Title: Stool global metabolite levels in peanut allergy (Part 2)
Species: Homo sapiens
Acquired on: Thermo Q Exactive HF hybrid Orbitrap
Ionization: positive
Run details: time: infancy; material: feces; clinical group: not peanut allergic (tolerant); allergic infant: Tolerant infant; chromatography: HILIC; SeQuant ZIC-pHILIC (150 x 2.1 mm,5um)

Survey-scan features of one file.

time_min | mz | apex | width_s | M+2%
6.80 | 144.0789 | 1.5e5 | 10 | -
6.80 | 143.0512 | 1.5e5 | 11 | -
6.80 | 165.0765 | 1.3e5 | 20 | -
6.83 | 168.0150 | 3.8e5 | 13 | -
6.83 | 166.1070 | 3.2e5 | 22 | -
6.83 | 118.0867 | 2.3e5 | 47 | -
6.83 | 117.0663 | 2.2e5 | 13 | -
6.83 | 262.1789 | 2.1e5 | 25 | -
6.83 | 166.1246 | 2.1e5 | 6 | -
6.83 | 198.0753 | 2.0e5 | 20 | -
6.83 | 204.1061 | 1.9e5 | 32 | -
6.83 | 247.1091 | 1.8e5 | 17 | -
6.83 | 130.0868 | 1.4e5 | 10 | -
6.83 | 86.0971 | 1.3e5 | 23 | -
6.83 | 142.0503 | 1.3e5 | 26 | -
6.83 | 289.2105 | 1.2e5 | 19 | -
6.86 | 141.0957 | 7.7e5 | 6 | -
6.86 | 175.1081 | 6.3e5 | 24 | -
6.86 | 125.0715 | 4.4e5 | 20 | -
6.86 | 95.0610 | 3.8e5 | 27 | -
6.86 | 192.0874 | 2.4e5 | 9 | -
6.86 | 204.1068 | 2.4e5 | 19 | -
6.86 | 190.1273 | 2.2e5 | 17 | -
6.86 | 206.1392 | 2.1e5 | 17 | -
6.86 | 192.1238 | 1.9e5 | 11 | -
6.86 | 297.1574 | 1.4e5 | 17 | -
6.86 | 247.1064 | 1.3e5 | 13 | -
6.86 | 249.1457 | 1.3e5 | 39 | -
6.86 | 327.1540 | 1.2e5 | 14 | -
6.86 | 245.1507 | 1.2e5 | 18 | -
6.88 | 152.0378 | 4.1e5 | 19 | -
6.88 | 257.1482 | 3.9e5 | 23 | -
6.88 | 198.0767 | 2.2e5 | 32 | -
6.88 | 102.0555 | 1.6e5 | 16 | -
6.88 | 143.1130 | 1.5e5 | 13 | -
6.88 | 306.1910 | 1.4e5 | 12 | -
6.90 | 181.1088 | 4.5e5 | 10 | -
6.90 | 144.9824 | 4.5e5 | 56 | -
6.90 | 103.0547 | 3.9e5 | 7 | -
6.90 | 132.1022 | 3.1e5 | 25 | -
